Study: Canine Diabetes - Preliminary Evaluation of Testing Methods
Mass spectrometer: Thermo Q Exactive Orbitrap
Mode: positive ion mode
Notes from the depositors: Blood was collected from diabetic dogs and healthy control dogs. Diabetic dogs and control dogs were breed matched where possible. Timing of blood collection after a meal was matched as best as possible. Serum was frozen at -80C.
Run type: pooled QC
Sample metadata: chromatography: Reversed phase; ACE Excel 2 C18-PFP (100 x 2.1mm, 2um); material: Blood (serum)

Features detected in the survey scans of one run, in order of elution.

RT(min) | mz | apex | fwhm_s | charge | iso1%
12.95 | 317.2676 | 6.3e5 | 2 | 1 | 17
12.95 | 185.1531 | 2.8e5 | 7 | - | -
12.95 | 229.1212 | 2.5e5 | 2 | 2 | 34
12.95 | 219.1374 | 6.8e5 | 2 | 2 | 23
12.95 | 228.1237 | 5.9e5 | 2 | 2 | 27
12.95 | 233.2104 | 3.0e5 | 2 | 1 | 16
12.95 | 255.1924 | 2.9e5 | 3 | 1 | 15
12.96 | 89.0080 | 5.2e5 | 1 | - | -
12.96 | 525.3023 | 3.3e5 | 3 | 1 | 26
12.97 | 279.6462 | 4.0e5 | 3 | 2 | 31
12.97 | 288.6325 | 3.2e5 | 3 | 2 | 28
12.99 | 544.3386 | 1.1e6 | 3 | 1 | 31
12.99 | 233.1894 | 3.6e5 | 2 | 1 | 17
12.99 | 89.5066 | 1.4e6 | 3 | - | -
13.00 | 440.3572 | 3.3e5 | 6 | 1 | 30
13.01 | 89.5066 | 1.5e6 | 3 | - | -
13.01 | 109.0225 | 9.0e5 | 175 | - | -
13.01 | 424.7763 | 5.1e5 | 79 | - | -
13.01 | 89.0081 | 5.9e5 | 3 | - | -
13.01 | 91.0084 | 2.5e5 | 8 | - | -
13.01 | 250.1178 | 4.6e5 | 3 | 1 | 14
13.02 | 459.2941 | 4.7e5 | 2 | 1 | 30
13.02 | 259.1896 | 2.6e5 | 3 | 1 | 17
13.04 | 478.2918 | 1.7e6 | 2 | 1 | 27
13.04 | 526.2916 | 4.1e5 | 2 | 1 | 32
13.04 | 502.2916 | 8.7e5 | 2 | 1 | 28
13.04 | 89.0081 | 5.2e5 | 2 | - | -
13.04 | 482.3229 | 5.2e5 | 3 | 1 | 27
13.04 | 82.0221 | 2.4e5 | 5 | - | -
13.05 | 396.3308 | 4.3e5 | 6 | 1 | 22
13.06 | 89.5065 | 1.4e6 | 2 | - | -
13.06 | 319.0721 | 7.8e5 | 2 | 1 | 21
13.07 | 89.0081 | 5.5e5 | 2 | - | -
13.08 | 209.1531 | 9.5e5 | 2 | 1 | 16
13.08 | 425.2779 | 3.0e5 | 51 | - | -
13.08 | 357.2600 | 2.4e5 | 6 | - | -
13.09 | 352.3047 | 5.4e5 | 5 | 1 | 18
13.10 | 89.0081 | 5.9e5 | 4 | - | -
13.10 | 568.3384 | 7.2e5 | 2 | 1 | 35
13.11 | 291.6459 | 5.2e5 | 3 | 2 | 36
13.11 | 300.6325 | 5.1e5 | 3 | 2 | 33
13.11 | 566.3203 | 3.2e5 | 3 | 1 | 41
13.11 | 301.6303 | 2.6e5 | 2 | - | -
13.11 | 104.1068 | 5.4e5 | 3 | - | -
13.11 | 287.1340 | 3.1e5 | 3 | - | -
13.12 | 542.3205 | 1.5e6 | 3 | 1 | 27
13.12 | 287.6325 | 8.8e5 | 3 | 2 | 33
13.12 | 289.6301 | 7.5e5 | 3 | 2 | 37
13.12 | 295.1895 | 3.6e5 | 3 | - | -
13.13 | 239.1271 | 8.9e5 | 2 | 1 | 15
13.14 | 313.2341 | 2.9e5 | 11 | 1 | 18
13.14 | 308.2785 | 5.0e5 | 5 | - | -
13.15 | 291.2521 | 3.0e5 | 6 | - | -
13.15 | 89.5066 | 1.4e6 | 4 | - | -
13.15 | 89.0081 | 5.5e5 | 3 | - | -
13.16 | 228.2679 | 5.6e5 | 7 | - | -
13.17 | 140.0679 | 8.6e5 | 20 | - | -
13.19 | 89.5065 | 1.6e6 | 2 | - | -
13.19 | 91.0084 | 2.6e5 | 5 | - | -
13.21 | 89.0081 | 5.8e5 | 3 | - | -
13.21 | 89.5066 | 1.5e6 | 2 | - | -
13.21 | 199.1687 | 3.9e5 | 3 | 1 | 15
13.22 | 91.0083 | 2.6e5 | 3 | - | -
13.24 | 396.3309 | 2.5e5 | 3 | 1 | 28
13.26 | 91.0083 | 2.6e5 | 2 | - | -
13.26 | 89.5066 | 1.6e6 | 3 | - | -
13.26 | 223.9877 | 4.2e5 | 194 | - | -
13.26 | 116.5239 | 3.1e5 | 89 | - | -
13.28 | 91.0083 | 2.6e5 | 1 | - | -
13.29 | 89.0081 | 6.2e5 | 1 | - | -
13.30 | 352.3047 | 3.0e5 | 3 | 1 | 19
13.30 | 302.3044 | 7.3e5 | 3 | 1 | 22
13.31 | 89.5066 | 1.4e6 | 1 | - | -
13.33 | 89.0081 | 5.9e5 | 7 | - | -
13.34 | 91.0084 | 3.0e5 | 5 | - | -
13.35 | 267.1712 | 3.1e5 | 2 | 1 | 14
13.35 | 308.2785 | 2.9e5 | 4 | - | -
13.35 | 92.5031 | 2.3e5 | 6 | - | -
13.35 | 89.5066 | 1.5e6 | 4 | - | -
13.36 | 518.3206 | 4.3e5 | 3 | 1 | 30
13.37 | 473.3100 | 3.5e5 | 2 | 1 | 27
13.37 | 297.1458 | 4.8e5 | 3 | - | -
13.37 | 288.1593 | 4.0e5 | 3 | 2 | 33
13.38 | 167.0699 | 8.9e5 | 2 | 1 | 10
13.39 | 89.5065 | 1.4e6 | 1 | - | -
13.41 | 91.0082 | 3.1e5 | 1 | - | -
13.41 | 124.0867 | 1.2e6 | 124 | - | -
13.41 | 181.9878 | 3.7e5 | 264 | - | -
13.42 | 91.0081 | 2.6e5 | 1 | - | -
13.43 | 396.3309 | 2.8e5 | 2 | 1 | 21
13.44 | 454.2918 | 7.2e5 | 2 | 1 | 25
13.45 | 89.5066 | 1.4e6 | 2 | - | -
13.45 | 98.0135 | 1.2e6 | 221 | - | -
13.45 | 195.9929 | 6.5e5 | 143 | - | -
13.46 | 546.3542 | 1.1e6 | 3 | 1 | 32
13.47 | 89.5066 | 1.4e6 | 2 | - | -
13.47 | 89.0081 | 6.3e5 | 5 | - | -
13.47 | 91.0084 | 3.1e5 | 5 | - | -
13.48 | 74.0600 | 4.3e5 | 1 | - | -
13.49 | 214.2523 | 9.1e5 | 3 | 1 | 15
13.49 | 89.5066 | 1.4e6 | 1 | - | -
13.49 | 352.3047 | 1.1e6 | 2 | 1 | 21
13.49 | 357.2601 | 5.4e5 | 2 | 1 | 20
13.49 | 335.2781 | 5.1e5 | 2 | 1 | 20
13.50 | 89.0081 | 6.2e5 | 2 | - | -
13.52 | 89.0080 | 5.4e5 | 2 | - | -
13.53 | 81.5204 | 1.5e6 | 4 | - | -
13.53 | 279.1582 | 7.6e5 | 2 | 1 | 16
13.53 | 149.0230 | 4.6e5 | 2 | 1 | 13
13.53 | 167.0334 | 4.1e5 | 2 | 1 | 11
13.54 | 291.2521 | 7.9e5 | 2 | 1 | 16
13.54 | 298.1434 | 7.4e5 | 4 | 2 | 33
13.54 | 308.2785 | 1.0e6 | 2 | 1 | 19
13.54 | 524.2984 | 5.6e5 | 2 | 2 | 54
13.55 | 297.1458 | 1.9e6 | 4 | 2 | 32
13.55 | 317.6590 | 1.7e6 | 3 | 2 | 32
13.55 | 288.1594 | 1.6e6 | 3 | 2 | 32
13.55 | 296.1458 | 1.3e6 | 3 | 2 | 31
13.55 | 991.6713 | 1.2e6 | 2 | 1 | 51
13.55 | 313.2339 | 6.3e5 | 3 | 1 | 16
13.55 | 267.6456 | 6.0e5 | 4 | - | -
13.55 | 295.6473 | 5.5e5 | 3 | - | -
13.55 | 307.1489 | 2.9e5 | 3 | 2 | 39
13.55 | 515.3114 | 2.9e5 | 2 | 2 | 55
13.55 | 318.6568 | 7.1e5 | 3 | 2 | 37
13.55 | 104.1068 | 6.6e5 | 4 | 1 | 6
13.55 | 306.1510 | 6.4e5 | 3 | 2 | 33
13.55 | 316.6592 | 2.3e5 | 3 | - | -
13.56 | 84.0637 | 7.9e5 | 62 | - | -
13.56 | 89.0080 | 4.4e5 | 1 | - | -
13.57 | 548.3775 | 2.7e5 | 2 | - | -
13.57 | 531.3523 | 2.8e5 | 2 | 1 | 32
13.58 | 89.5065 | 1.1e6 | 1 | - | -
13.58 | 522.3542 | 9.3e5 | 3 | 1 | 27
13.58 | 553.3330 | 3.7e5 | 2 | 1 | 37
13.58 | 199.1688 | 6.3e5 | 3 | 1 | 14
13.59 | 444.3074 | 4.0e5 | 2 | 1 | 25
13.60 | 91.0083 | 2.5e5 | 2 | - | -
13.61 | 81.5203 | 1.5e6 | 1 | - | -
13.61 | 89.5065 | 1.3e6 | 1 | - | -
13.61 | 89.0081 | 5.9e5 | 3 | - | -
13.62 | 247.2259 | 3.2e5 | 2 | 1 | 17
13.63 | 91.0082 | 2.8e5 | 1 | - | -
13.63 | 480.3075 | 7.6e5 | 2 | 1 | 29
13.64 | 89.5065 | 1.4e6 | 1 | - | -
13.65 | 89.0081 | 6.4e5 | 2 | - | -
13.65 | 81.5204 | 1.7e6 | 7 | - | -
13.65 | 91.0084 | 3.1e5 | 5 | - | -
13.67 | 140.0679 | 3.0e5 | 10 | - | -
13.68 | 89.5066 | 1.2e6 | 1 | - | -
13.69 | 110.9897 | 2.5e5 | 7 | - | -
13.70 | 89.5065 | 1.3e6 | 1 | - | -
13.72 | 91.0083 | 2.7e5 | 1 | - | -
13.72 | 89.0080 | 6.2e5 | 2 | - | -
13.73 | 288.6403 | 3.5e5 | 3 | - | -
13.73 | 289.6402 | 7.3e5 | 3 | 2 | 30
13.73 | 310.1534 | 3.6e5 | 3 | 2 | 35
13.74 | 544.3360 | 5.5e5 | 3 | 1 | 30
13.74 | 280.6539 | 4.5e5 | 3 | - | -
13.75 | 290.6379 | 2.7e5 | 4 | 2 | 32
13.77 | 81.5203 | 1.5e6 | 2 | - | -
13.77 | 92.5031 | 2.6e5 | 13 | - | -
13.77 | 89.5065 | 1.4e6 | 4 | - | -
13.77 | 279.1007 | 4.5e5 | 2 | 1 | 19
13.78 | 130.5215 | 8.0e5 | 125 | - | -
13.78 | 89.0080 | 6.5e5 | 3 | - | -
13.78 | 91.0083 | 2.8e5 | 5 | - | -
13.78 | 89.5065 | 1.2e6 | 2 | - | -
13.78 | 482.3592 | 3.6e5 | 4 | 1 | 28
13.79 | 110.9894 | 2.6e5 | 7 | - | -
13.79 | 74.0600 | 4.5e5 | 19 | - | -
13.79 | 89.0080 | 5.7e5 | 1 | - | -
13.81 | 92.5031 | 2.5e5 | 2 | - | -
13.82 | 89.0080 | 5.8e5 | 2 | - | -
13.83 | 204.1378 | 6.0e5 | 2 | 1 | 13
13.84 | 89.5065 | 1.3e6 | 4 | - | -
13.85 | 92.5031 | 3.1e5 | 5 | - | -
13.86 | 111.0507 | 2.7e5 | 31 | - | -
13.86 | 81.5203 | 1.4e6 | 4 | - | -
13.86 | 91.0084 | 3.3e5 | 11 | - | -
13.89 | 389.1105 | 3.1e5 | 2 | 1 | 31
13.89 | 81.5203 | 1.2e6 | 1 | - | -
13.90 | 209.1530 | 5.6e5 | 3 | 1 | 13
13.90 | 81.5203 | 1.2e6 | 1 | - | -
13.92 | 74.0600 | 3.9e5 | 3 | - | -
13.93 | 81.5203 | 1.2e6 | 2 | - | -
13.94 | 89.5065 | 1.2e6 | 3 | - | -
13.95 | 81.5203 | 1.2e6 | 1 | - | -
13.95 | 89.0081 | 6.2e5 | 9 | - | -
13.97 | 110.9888 | 2.6e5 | 10 | - | -
13.97 | 81.5204 | 1.2e6 | 3 | - | -
13.97 | 510.3537 | 2.6e5 | 3 | 1 | 33
13.98 | 89.5065 | 1.1e6 | 2 | - | -
13.98 | 156.9902 | 3.8e5 | 296 | - | -
13.99 | 432.7629 | 3.5e5 | 68 | - | -
14.01 | 89.5065 | 1.2e6 | 1 | - | -
14.01 | 110.9890 | 2.7e5 | 18 | - | -
14.01 | 100.5099 | 8.9e5 | 244 | - | -
14.01 | 92.5031 | 3.1e5 | 6 | - | -
14.02 | 91.0083 | 3.1e5 | 2 | - | -
